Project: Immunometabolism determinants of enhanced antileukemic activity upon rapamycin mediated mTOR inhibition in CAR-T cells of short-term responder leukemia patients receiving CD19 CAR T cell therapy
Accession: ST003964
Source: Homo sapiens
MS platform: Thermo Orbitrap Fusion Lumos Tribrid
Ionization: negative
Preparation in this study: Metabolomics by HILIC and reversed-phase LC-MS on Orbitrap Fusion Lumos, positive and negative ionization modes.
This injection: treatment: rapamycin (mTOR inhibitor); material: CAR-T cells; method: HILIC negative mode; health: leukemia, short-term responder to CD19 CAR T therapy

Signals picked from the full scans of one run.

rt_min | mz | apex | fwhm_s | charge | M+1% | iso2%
10.58 | 582.0079 | 4.7e4 | 2 | - | - | -
10.58 | 111.9473 | 4.6e4 | 4 | - | - | -
10.59 | 110.0248 | 2.0e5 | 3 | - | - | -
10.59 | 76.9700 | 6.5e4 | 11 | - | - | -
10.59 | 382.0668 | 6.2e4 | 3 | - | - | -
10.60 | 75.0088 | 3.5e5 | 10 | - | - | -
10.60 | 129.0193 | 1.2e5 | 6 | - | - | -
10.60 | 96.9763 | 9.6e4 | 3 | - | - | -
10.60 | 222.0349 | 5.9e4 | 6 | - | - | -
10.60 | 114.9363 | 5.3e4 | 13 | - | - | -
10.60 | 298.0714 | 4.2e4 | 4 | - | - | -
10.61 | 128.0353 | 3.7e5 | 3 | - | - | -
10.61 | 126.0196 | 4.6e4 | 8 | - | - | -
10.62 | 88.0040 | 1.2e5 | 2 | - | - | -
10.62 | 129.9758 | 5.3e4 | 6 | - | - | -
10.62 | 86.0248 | 5.0e4 | 7 | - | - | -
10.63 | 143.9912 | 4.6e5 | 9 | - | - | -
10.63 | 173.0567 | 3.2e5 | 5 | 1 | 7 | -
10.63 | 110.0248 | 3.1e5 | 3 | 1 | 5 | -
10.63 | 191.0674 | 1.4e5 | 6 | - | - | -
10.63 | 219.0622 | 1.2e5 | 4 | - | - | -
10.63 | 137.0359 | 7.1e4 | 6 | - | - | -
10.63 | 102.0197 | 6.9e4 | 7 | - | - | -
10.63 | 134.0473 | 6.2e4 | 7 | - | - | -
10.63 | 113.0356 | 4.7e4 | 5 | - | - | -
10.64 | 146.0458 | 2.2e5 | 4 | - | - | -
10.64 | 287.0496 | 5.3e4 | 4 | - | - | -
10.64 | 109.0408 | 5.1e4 | 7 | - | - | -
10.64 | 71.0251 | 4.9e4 | 5 | - | - | -
10.64 | 184.0227 | 4.1e4 | 5 | - | - | -
10.65 | 156.9909 | 1.6e5 | 11 | - | - | -
10.65 | 254.0630 | 5.9e4 | 5 | - | - | -
10.65 | 416.0168 | 4.6e4 | 4 | - | - | -
10.65 | 252.0102 | 4.5e4 | 5 | - | - | -
10.65 | 228.0487 | 4.5e4 | 4 | - | - | -
10.65 | 232.9247 | 3.0e5 | 5 | - | - | -
10.65 | 85.0044 | 2.3e5 | 7 | - | - | -
10.65 | 254.9610 | 1.6e5 | 6 | - | - | -
10.65 | 101.0244 | 1.5e5 | 15 | - | - | -
10.65 | 256.9610 | 1.4e5 | 5 | - | - | -
